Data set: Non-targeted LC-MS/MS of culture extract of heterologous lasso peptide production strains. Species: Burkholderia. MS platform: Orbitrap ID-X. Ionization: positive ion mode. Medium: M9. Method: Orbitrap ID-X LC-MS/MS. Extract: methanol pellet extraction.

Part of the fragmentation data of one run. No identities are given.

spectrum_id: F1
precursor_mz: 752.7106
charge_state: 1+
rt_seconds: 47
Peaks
[556.9338,207]
[556.7574,527]
[538.7457,573]
[520.7366,355]
[502.7249,209]
[497.1490,77]
[458.9549,536]
[458.7787,1000]
[440.7684,759]
[436.9705,73]
[436.7971,156]
[422.7595,451]
[420.9981,126]
[420.8241,208]
[418.7874,405]
[402.8141,325]
[400.7770,264]
[384.8020,183]
[338.8193,184]
[322.8459,83]
[322.7634,60]
[320.8092,129]
[316.8374,125]
[311.9808,68]
[304.8362,88]
[301.0392,64]
[300.8653,147]
[298.8283,205]
[282.8543,187]
[263.8124,57]
[262.9079,815]
[244.8970,132]
[196.8782,206]
[180.9044,368]
[174.8964,96]
[164.9303,183]

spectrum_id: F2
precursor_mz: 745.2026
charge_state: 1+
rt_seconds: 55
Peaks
[622.2840,56]
[605.0345,122]
[550.1350,72]
[509.0142,183]
[508.0131,192]
[421.0900,136]
[410.0324,126]
[355.0805,166]
[288.0683,66]
[244.0841,112]
[233.0898,87]
[231.0478,200]
[226.0749,106]
[223.0315,64]
[204.0894,118]
[177.0355,313]
[164.0722,89]
[138.0563,102]
[137.0672,271]
[136.0639,1000]
[130.0522,162]
[117.1113,56]
[97.0294,99]

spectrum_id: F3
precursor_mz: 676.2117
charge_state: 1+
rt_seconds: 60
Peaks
[676.2153,98]
[621.7337,51]
[584.2073,71]
[518.1443,104]
[458.1330,78]
[457.1276,1000]
[444.1446,188]
[427.1185,89]
[414.1166,51]
[388.1305,78]
[383.0907,86]
[369.0266,52]
[357.1159,69]
[339.0155,155]
[311.0835,76]
[311.0192,102]
[254.0224,56]
[191.8318,45]
[123.8745,53]

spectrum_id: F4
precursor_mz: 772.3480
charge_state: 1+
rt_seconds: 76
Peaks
[772.3449,101]
[623.3051,1000]
[478.2310,57]
[465.2367,172]
[353.6937,49]
[334.2112,75]
[283.3011,59]
[247.1792,74]
[163.7984,46]
[159.0770,56]
[150.0559,47]
[124.1042,30]
[86.0603,35]

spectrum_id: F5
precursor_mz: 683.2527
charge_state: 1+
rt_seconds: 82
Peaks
[388.1356,56]
[278.1138,306]
[259.0927,22]
[241.0824,21]
[234.1237,147]
[216.1132,1000]
[214.0710,40]
[206.1279,25]
[138.0546,28]
[120.0445,23]

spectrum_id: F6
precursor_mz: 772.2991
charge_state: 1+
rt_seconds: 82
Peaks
[479.1888,109]
[307.8752,44]
[276.1107,1000]
[204.0886,128]
[186.0774,309]
[171.0553,44]
[168.0668,175]
[145.8641,40]
[144.0662,109]
[138.0560,750]
[126.0557,308]

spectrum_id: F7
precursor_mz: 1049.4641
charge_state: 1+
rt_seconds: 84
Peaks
[981.1671,86]
[705.4651,80]
[601.3960,116]
[601.2966,1000]
[476.0965,81]
[467.8980,86]
[311.1736,219]
[283.1793,84]
[246.0967,160]
[240.1349,225]
[220.0948,105]
[169.0958,72]
[168.0651,80]
[141.1015,75]
[140.8553,76]
[126.0549,195]
[115.9866,54]

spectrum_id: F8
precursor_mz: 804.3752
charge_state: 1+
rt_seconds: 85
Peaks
[601.2969,1000]
[530.2548,127]
[382.2113,272]
[366.0167,98]
[354.2156,156]
[311.1732,391]
[286.2912,108]
[283.1782,121]
[280.0811,97]
[240.1352,434]
[169.0981,148]
[141.1027,126]
[99.1246,55]

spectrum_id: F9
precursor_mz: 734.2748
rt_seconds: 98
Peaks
[621.2629,386]
[416.1834,93]
[398.1751,127]
[372.8732,36]
[327.1347,63]
[258.1113,43]
[216.1171,1000]
[187.0742,34]
[159.0789,31]

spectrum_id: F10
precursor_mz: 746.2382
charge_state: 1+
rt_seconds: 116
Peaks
[728.2409,63]
[599.1957,182]
[553.1894,78]
[488.1651,68]
[487.1766,139]
[470.1514,337]
[442.1544,231]
[424.1417,117]
[412.7534,44]
[404.1777,47]
[370.1303,101]
[359.1164,881]
[358.1317,584]
[343.1187,117]
[341.1044,70]
[331.1210,1000]
[313.1108,180]
[313.0738,48]
[297.1136,47]
[277.1064,107]
[270.1032,52]
[259.0971,309]
[241.0865,163]
[219.2754,45]
[214.0752,222]
[213.0889,75]
[196.0630,97]
[194.0694,56]
[168.0684,309]
[150.0565,84]
[148.0628,229]
[130.0517,153]
[129.0673,57]
[102.0563,71]
[92.9680,48]
[84.0454,198]

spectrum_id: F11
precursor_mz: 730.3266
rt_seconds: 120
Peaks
[527.2563,47]
[270.1135,66]
[204.0900,128]
[187.1109,1000]
[187.0794,47]
[186.0790,129]
[144.0669,94]
[138.0566,110]
[126.0565,157]

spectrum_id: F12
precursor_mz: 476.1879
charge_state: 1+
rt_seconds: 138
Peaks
[329.1380,108]
[301.1428,213]
[291.1214,54]
[258.0982,30]
[230.1033,20]
[186.0776,196]
[168.0668,152]
[148.0615,511]
[144.0666,177]
[138.0559,1000]
[130.0507,106]
[126.0557,111]
[116.0715,61]
[102.0556,51]
[98.0607,42]
[96.0448,26]
[84.0448,74]

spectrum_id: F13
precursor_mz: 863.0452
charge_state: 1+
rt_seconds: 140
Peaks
[805.0834,69]
[747.0594,85]
[705.0478,315]
[506.9240,73]
[491.9839,71]
[463.9485,107]
[436.2062,71]
[395.0140,124]
[394.0069,1000]
[335.0095,166]
[330.0612,220]
[312.0503,638]
[260.1045,60]
[181.0794,59]
[162.1626,56]
[136.0618,108]
[105.9731,42]
[102.8491,43]
[96.9768,39]

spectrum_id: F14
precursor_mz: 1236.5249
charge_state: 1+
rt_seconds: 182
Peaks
[1236.5282,1000]
[788.3553,309]
[554.1258,77]
[485.6571,72]
[196.1565,53]
[126.0857,47]

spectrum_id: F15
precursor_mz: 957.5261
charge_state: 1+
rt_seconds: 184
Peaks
[957.5340,1000]
[810.4837,89]
[739.4407,260]
[628.3759,249]
[626.3557,130]
[580.5494,71]
[555.4059,68]
[498.2585,80]
[436.4582,73]
[412.2202,109]
[410.2805,202]
[392.2675,129]
[378.8058,72]
[297.1956,512]
[284.1269,113]
[213.0879,127]
[200.1400,103]
[186.1236,97]
[169.0979,108]
[141.1033,64]
[141.0476,49]
[136.9201,49]
[129.1030,471]

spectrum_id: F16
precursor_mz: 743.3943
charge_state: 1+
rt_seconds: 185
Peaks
[678.4255,54]
[628.3805,325]
[596.3531,185]
[531.3220,58]
[525.3130,480]
[507.2998,107]
[497.3150,91]
[481.3218,133]
[460.2848,135]
[412.2276,459]
[410.2854,292]
[394.2143,52]
[392.2745,141]
[341.2196,63]
[301.1549,51]
[297.1978,232]
[284.1300,539]
[266.1187,187]
[224.1045,59]
[213.0909,371]
[200.1427,210]
[196.0629,93]
[185.0950,233]
[169.0993,78]
[155.1205,74]
[129.1041,1000]
[84.0819,278]

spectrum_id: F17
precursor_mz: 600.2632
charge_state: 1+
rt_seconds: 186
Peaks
[485.2495,51]
[383.1793,59]
[332.7516,53]
[331.9965,52]
[310.1175,78]
[309.1461,123]
[293.0939,61]
[229.1569,1000]
[215.0649,60]
[127.0519,52]
[106.9690,55]
[90.0119,50]

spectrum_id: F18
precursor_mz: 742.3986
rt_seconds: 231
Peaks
[530.2557,1000]
[397.2171,181]
[369.2219,45]
[282.9963,36]
[268.1705,235]
[263.0910,45]
[245.0812,101]
[243.1370,74]
[240.1748,55]
[185.1677,50]
[155.0840,369]
[143.1198,58]
[127.0880,49]
[86.0977,152]

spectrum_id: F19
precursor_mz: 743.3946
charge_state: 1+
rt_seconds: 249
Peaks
[726.3865,57]
[725.3992,44]
[613.2973,65]
[612.3121,42]
[594.3035,48]
[498.2681,289]
[480.2567,127]
[460.2895,56]
[397.2187,388]
[369.2223,108]
[365.2282,42]
[347.2024,71]
[340.1551,42]
[330.1738,55]
[312.1628,49]
[284.1313,1000]
[284.0927,84]
[282.1895,65]
[266.1199,226]
[256.1349,48]
[246.1505,77]
[246.1244,31]
[229.1239,49]
[224.1080,40]
[216.1030,93]
[215.1440,52]
[213.0921,410]
[213.0676,38]
[212.0962,32]
[196.0631,32]
[195.0794,33]
[185.0964,217]
[169.1011,168]
[157.1368,43]
[141.1052,91]
[86.0981,116]

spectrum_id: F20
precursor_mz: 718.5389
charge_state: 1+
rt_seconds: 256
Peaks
[577.5300,1000]
[146.0748,58]
[95.0865,140]
[94.9138,58]
[89.8811,64]
[83.0862,68]

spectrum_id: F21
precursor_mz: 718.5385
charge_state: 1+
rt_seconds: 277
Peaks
[577.5296,1000]
[532.3708,53]
[109.1023,88]
[104.0376,42]
[97.1024,47]
[95.0866,146]

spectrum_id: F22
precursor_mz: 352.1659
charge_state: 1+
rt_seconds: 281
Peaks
[335.1406,71]
[317.0713,43]
[170.0614,169]
[159.0928,1000]
[146.0610,116]
[144.0818,531]
[132.0819,302]
[130.0661,383]
[120.0815,139]

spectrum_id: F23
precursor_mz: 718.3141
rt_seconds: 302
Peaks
[616.1668,57]
[577.5305,1000]
[537.7784,52]
[511.2242,61]
[443.1802,53]
[343.9005,58]
[303.1508,140]
[213.0917,145]
[171.1159,83]
[120.0826,106]
[119.9181,54]
[111.1078,57]
[110.0729,428]
[109.1023,91]
[95.0866,134]

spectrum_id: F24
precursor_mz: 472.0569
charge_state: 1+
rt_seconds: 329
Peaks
[472.0588,404]
[429.9771,61]
[426.0520,305]
[343.9619,114]
[342.9770,105]
[325.9521,756]
[309.0535,111]
[299.9731,117]
[291.0441,1000]
[274.0161,63]
[264.0556,65]
[144.1703,52]
[84.0807,384]

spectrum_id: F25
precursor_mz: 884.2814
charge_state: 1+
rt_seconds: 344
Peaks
[434.0326,205]
[402.0109,122]
[380.0226,371]
[362.0113,1000]
[343.9980,134]
[331.0054,83]
[318.2072,389]
[286.9799,130]
[261.9944,98]
[258.9850,127]
[183.1485,75]
[172.9644,74]

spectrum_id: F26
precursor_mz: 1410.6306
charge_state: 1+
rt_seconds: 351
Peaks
[1394.6133,396]
[1351.6101,427]
[1325.5854,930]
[1129.2123,271]
[897.4447,1000]
[896.4466,389]
[853.4492,359]
[373.7770,159]
[311.7398,170]
[259.8028,169]
[189.2132,176]
[123.8789,124]

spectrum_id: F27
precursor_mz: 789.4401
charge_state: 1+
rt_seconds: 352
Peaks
[587.3448,126]
[564.8936,37]
[495.2838,64]
[464.2335,49]
[424.2817,432]
[406.2676,41]
[348.1517,48]
[311.1970,1000]
[293.1873,171]
[291.2642,33]
[282.1796,51]
[277.1555,101]
[249.1596,195]
[210.1487,406]
[208.1327,66]
[185.0925,35]
[169.0968,127]
[167.0812,31]
[151.0871,38]
[136.0754,153]
[86.0963,29]
[86.0597,149]

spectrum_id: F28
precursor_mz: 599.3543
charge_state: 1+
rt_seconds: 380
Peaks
[554.2964,64]
[540.2529,32]
[536.2829,41]
[494.2745,848]
[476.2629,116]
[458.2553,86]
[446.2529,47]
[440.2433,37]
[392.2438,166]
[350.2309,32]
[332.2220,1000]
[270.9944,29]
[268.1551,55]
[213.1597,33]
[208.1324,72]
[154.0858,154]
[128.1064,50]
[123.0807,33]
[107.0850,43]
[105.0691,37]
[98.0596,318]
[95.9990,29]
[93.0701,33]
[85.0283,29]

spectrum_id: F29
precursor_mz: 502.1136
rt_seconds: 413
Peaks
[416.0781,407]
[374.0701,51]
[348.0515,779]
[330.0822,68]
[330.0407,793]
[306.0410,76]
[288.0307,226]
[262.0143,938]
[245.7852,55]
[244.0037,1000]
[220.0034,199]
[217.9881,187]
[203.0532,48]
[201.9928,220]
[199.9770,163]
[193.9877,98]
[175.9771,308]
[131.9872,47]
[126.1250,43]
[113.9763,141]
[85.9369,45]

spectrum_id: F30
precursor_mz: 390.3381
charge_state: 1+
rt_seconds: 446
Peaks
[390.3390,633]
[313.7087,43]
[298.2756,324]
[282.2794,89]
[244.2962,37]
[201.9963,37]
[107.0461,38]
[100.0391,43]
[91.0542,1000]
[73.0216,52]
